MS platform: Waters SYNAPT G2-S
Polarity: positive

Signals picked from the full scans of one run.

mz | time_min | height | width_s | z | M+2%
182.986 | 9.63 | 3.6e2 | 21 | - | -
170.081 | 9.63 | 2.9e2 | 33 | - | -
198.075 | 9.63 | 2.0e2 | 41 | - | -
449.202 | 9.63 | 1.7e2 | 12 | - | -
144.102 | 9.63 | 1.6e2 | 31 | - | -
182.189 | 9.64 | 3.7e2 | 10 | - | -
241.270 | 9.64 | 3.3e2 | 19 | - | -
487.159 | 9.64 | 2.2e2 | 9 | - | -
332.881 | 9.64 | 1.8e2 | 13 | - | -
324.926 | 9.64 | 1.4e2 | 18 | - | -
280.964 | 9.66 | 4.9e2 | 14 | - | -
760.208 | 9.66 | 2.8e2 | 12 | - | -
832.248 | 9.66 | 2.4e2 | 10 | - | -
318.920 | 9.66 | 2.0e2 | 8 | - | -
392.247 | 9.66 | 1.7e2 | 9 | - | -
256.082 | 9.66 | 1.4e2 | 19 | - | -
240.231 | 9.68 | 3.1e2 | 27 | - | -
268.299 | 9.68 | 2.7e2 | 13 | - | -
120.954 | 9.68 | 2.0e2 | 22 | - | -
336.894 | 9.68 | 1.6e2 | 16 | - | -
148.086 | 9.68 | 1.6e2 | 23 | - | -
177.958 | 9.68 | 1.4e2 | 29 | - | -
414.880 | 9.71 | 2.8e2 | 20 | - | -
388.391 | 9.71 | 2.2e2 | 15 | - | -
280.095 | 9.71 | 2.1e2 | 9 | - | -
308.181 | 9.71 | 1.5e2 | 6 | - | -
312.981 | 9.72 | 3.2e2 | 10 | - | -
338.888 | 9.72 | 2.8e2 | 42 | - | -
226.179 | 9.72 | 2.2e2 | 8 | - | -
762.210 | 9.72 | 1.7e2 | 12 | - | -
138.054 | 9.74 | 3.8e2 | 22 | - | -
309.166 | 9.74 | 3.2e2 | 8 | - | -
275.023 | 9.74 | 3.1e2 | 9 | - | -
165.112 | 9.74 | 2.1e2 | 26 | - | -
335.344 | 9.74 | 1.6e2 | 10 | - | -
163.978 | 9.74 | 1.4e2 | 11 | - | -
169.133 | 9.76 | 3.4e2 | 14 | - | -
833.247 | 9.76 | 2.9e2 | 12 | - | -
354.861 | 9.76 | 2.6e2 | 31 | - | -
710.206 | 9.76 | 2.5e2 | 10 | - | -
745.265 | 9.76 | 2.5e2 | 8 | - | -
711.209 | 9.76 | 2.0e2 | 17 | - | -
275.107 | 9.76 | 1.7e2 | 21 | - | -
686.192 | 9.78 | 2.4e2 | 10 | - | -
751.221 | 9.78 | 2.0e2 | 7 | - | -
834.233 | 9.79 | 4.5e2 | 6 | - | -
638.301 | 9.79 | 3.2e2 | 20 | - | -
610.183 | 9.79 | 3.0e2 | 11 | - | -
186.021 | 9.79 | 2.8e2 | 45 | - | -
332.880 | 9.79 | 2.4e2 | 9 | - | -
176.961 | 9.79 | 1.9e2 | 28 | - | -
175.133 | 9.79 | 1.8e2 | 60 | - | -
316.084 | 9.79 | 1.5e2 | 14 | - | -
374.340 | 9.79 | 1.5e2 | 38 | - | -
194.116 | 9.81 | 3.7e2 | 26 | - | -
253.155 | 9.81 | 2.6e2 | 17 | - | -
286.308 | 9.81 | 1.7e2 | 4 | - | -
346.344 | 9.81 | 1.7e2 | 10 | - | -
346.312 | 9.83 | 2.2e2 | 11 | - | -
810.376 | 9.83 | 2.2e2 | 15 | - | -
184.060 | 9.83 | 2.0e2 | 14 | - | -
240.913 | 9.83 | 1.4e2 | 41 | - | -
168.047 | 9.84 | 1.5e2 | 29 | - | -
284.131 | 9.84 | 1.5e2 | 19 | - | -
182.080 | 9.86 | 2.3e2 | 11 | - | -
487.505 | 9.86 | 1.9e2 | 26 | - | -
300.150 | 9.86 | 1.7e2 | 20 | - | -
241.945 | 9.86 | 1.4e2 | 13 | - | -
399.249 | 9.86 | 1.4e2 | 13 | - | -
324.927 | 9.88 | 2.3e2 | 15 | - | -
279.131 | 9.88 | 1.7e2 | 18 | - | -
247.168 | 9.88 | 1.6e2 | 25 | - | -
166.085 | 9.88 | 1.4e2 | 8 | - | -
751.230 | 9.91 | 4.2e2 | 5 | - | -
139.123 | 9.91 | 2.0e2 | 10 | - | -
570.455 | 9.91 | 1.9e2 | 17 | - | -
189.113 | 9.91 | 1.6e2 | 23 | - | -
228.089 | 9.93 | 2.3e2 | 21 | - | -
236.928 | 9.93 | 2.3e2 | 18 | - | -
729.293 | 9.93 | 2.2e2 | 8 | - | -
151.624 | 9.93 | 1.7e2 | 8 | - | -
762.225 | 9.95 | 1.6e2 | 13 | - | -
436.866 | 9.95 | 1.4e2 | 9 | - | -
348.324 | 9.99 | 3.6e2 | 11 | - | -
686.199 | 9.99 | 3.5e2 | 29 | 1 | -
471.180 | 9.99 | 2.9e2 | 11 | - | -
240.229 | 9.99 | 2.7e2 | 10 | - | -
163.977 | 9.99 | 1.6e2 | 12 | - | -
614.482 | 10.01 | 1.4e2 | 12 | - | -
724.337 | 10.03 | 1.7e2 | 5 | 1 | -
275.105 | 10.03 | 1.7e2 | 21 | - | -
413.261 | 10.03 | 1.5e2 | 6 | - | -
170.094 | 10.06 | 2.1e2 | 14 | - | -
764.635 | 10.06 | 1.8e2 | 9 | - | -
219.931 | 10.06 | 1.7e2 | 14 | - | -
220.927 | 10.06 | 1.6e2 | 10 | - | -
241.271 | 10.10 | 3.3e2 | 11 | - | -
833.230 | 10.10 | 2.7e2 | 5 | 1 | -
833.250 | 10.10 | 1.8e2 | 10 | - | -
486.508 | 10.11 | 2.2e2 | 12 | - | -
182.988 | 10.11 | 2.0e2 | 13 | - | -
173.079 | 10.11 | 1.9e2 | 10 | - | -
711.204 | 10.11 | 1.8e2 | 16 | - | -
204.032 | 10.11 | 1.5e2 | 6 | - | -
240.232 | 10.13 | 3.5e2 | 9 | - | -
234.905 | 10.13 | 2.3e2 | 5 | - | -
316.085 | 10.13 | 1.9e2 | 12 | - | -
101.008 | 10.15 | 2.6e2 | 19 | - | -
752.227 | 10.15 | 2.1e2 | 17 | - | -
815.328 | 10.15 | 1.5e2 | 19 | - | -
362.367 | 10.17 | 3.7e2 | 5 | - | -
169.133 | 10.17 | 3.5e2 | 12 | - | -
751.235 | 10.17 | 3.3e2 | 18 | - | -
685.192 | 10.17 | 2.5e2 | 7 | - | -
318.917 | 10.17 | 2.0e2 | 24 | - | -
724.329 | 10.17 | 2.0e2 | 7 | - | -
158.950 | 10.18 | 4.5e2 | 49 | - | -
810.367 | 10.18 | 2.6e2 | 12 | 1 | -
411.101 | 10.18 | 2.4e2 | 17 | - | -
557.222 | 10.18 | 2.1e2 | 14 | - | -
638.298 | 10.18 | 2.0e2 | 13 | - | -
335.340 | 10.18 | 1.9e2 | 15 | - | -
362.884 | 10.18 | 1.8e2 | 10 | - | -
186.024 | 10.18 | 1.8e2 | 15 | - | -
354.862 | 10.18 | 1.7e2 | 9 | - | -
256.081 | 10.18 | 1.7e2 | 22 | - | -
250.037 | 10.20 | 2.3e2 | 23 | - | -
487.505 | 10.20 | 2.0e2 | 14 | - | -
103.955 | 10.20 | 1.4e2 | 41 | - | -
363.165 | 10.22 | 1.9e2 | 5 | - | -
241.946 | 10.22 | 1.5e2 | 14 | - | -
208.171 | 10.25 | 3.0e2 | 8 | - | -
338.891 | 10.25 | 2.3e2 | 7 | - | -
164.093 | 10.25 | 1.8e2 | 18 | - | -
213.112 | 10.25 | 1.8e2 | 18 | - | -
284.131 | 10.25 | 1.7e2 | 20 | - | -
138.055 | 10.26 | 4.7e2 | 7 | - | -
285.331 | 10.26 | 3.9e2 | 9 | - | -
686.200 | 10.26 | 3.8e2 | 25 | - | -
506.273 | 10.26 | 1.4e2 | 6 | - | -
340.900 | 10.28 | 2.4e2 | 7 | - | -
388.393 | 10.28 | 2.2e2 | 15 | - | -
834.226 | 10.28 | 2.2e2 | 6 | - | -
237.151 | 10.31 | 2.4e2 | 4 | - | -
724.338 | 10.31 | 1.7e2 | 25 | - | -
162.981 | 10.31 | 1.6e2 | 15 | - | -
313.135 | 10.33 | 4.5e2 | 4 | 1 | -
256.080 | 10.33 | 2.1e2 | 6 | - | -
752.235 | 10.33 | 1.7e2 | 24 | - | -
196.877 | 10.33 | 1.6e2 | 46 | - | -
612.178 | 10.33 | 1.6e2 | 22 | - | -
133.063 | 10.35 | 2.7e2 | 11 | - | -
138.963 | 10.37 | 1.6e2 | 15 | - | -
762.215 | 10.37 | 1.4e2 | 39 | - | -
217.105 | 10.38 | 2.1e2 | 20 | - | -
536.163 | 10.38 | 1.4e2 | 22 | - | -
487.508 | 10.40 | 2.0e2 | 13 | - | -
332.886 | 10.40 | 1.8e2 | 12 | - | -
487.160 | 10.42 | 3.0e2 | 6 | - | -
686.191 | 10.43 | 2.9e2 | 9 | - | -
258.278 | 10.43 | 1.7e2 | 18 | - | -
230.139 | 10.47 | 2.7e2 | 31 | - | -
242.283 | 10.47 | 2.0e2 | 8 | - | -
275.105 | 10.47 | 1.8e2 | 19 | - | -
833.249 | 10.47 | 1.8e2 | 14 | - | -
302.946 | 10.49 | 2.3e2 | 23 | - | -
149.025 | 10.49 | 2.1e2 | 13 | - | -
143.030 | 10.49 | 2.0e2 | 18 | - | -
834.246 | 10.49 | 1.9e2 | 12 | - | -
729.290 | 10.51 | 2.0e2 | 7 | - | -
189.113 | 10.51 | 1.5e2 | 8 | - | -
411.102 | 10.53 | 2.5e2 | 48 | - | -
348.322 | 10.53 | 2.5e2 | 16 | - | -
385.148 | 10.55 | 3.9e2 | 7 | - | -
459.472 | 10.55 | 3.0e2 | 6 | - | -
206.043 | 10.57 | 2.6e2 | 17 | - | -
835.239 | 10.57 | 2.1e2 | 14 | - | -
348.325 | 10.58 | 4.0e2 | 30 | - | -
149.023 | 10.58 | 2.6e2 | 23 | - | -
335.339 | 10.58 | 2.5e2 | 8 | - | -
316.086 | 10.58 | 2.2e2 | 22 | - | -
659.229 | 10.58 | 2.0e2 | 28 | - | -
362.884 | 10.58 | 1.5e2 | 17 | - | -
487.154 | 10.60 | 4.4e2 | 17 | 1 | -
180.102 | 10.60 | 2.0e2 | 12 | - | -
760.227 | 10.60 | 2.0e2 | 9 | - | -
764.637 | 10.60 | 1.8e2 | 15 | - | -
234.182 | 10.60 | 1.6e2 | 15 | - | -
332.883 | 10.60 | 1.6e2 | 16 | - | -
324.927 | 10.60 | 1.4e2 | 9 | - | -
208.171 | 10.62 | 3.2e2 | 5 | - | -
724.331 | 10.62 | 2.8e2 | 5 | - | -
557.219 | 10.62 | 2.3e2 | 17 | - | -
745.262 | 10.62 | 1.9e2 | 14 | - | -
236.926 | 10.62 | 1.7e2 | 11 | - | -
317.082 | 10.62 | 1.5e2 | 8 | - | -
471.181 | 10.63 | 3.5e2 | 28 | - | -
253.157 | 10.63 | 2.4e2 | 8 | - | -
253.149 | 10.63 | 2.2e2 | 10 | - | -
200.997 | 10.63 | 1.6e2 | 7 | - | -
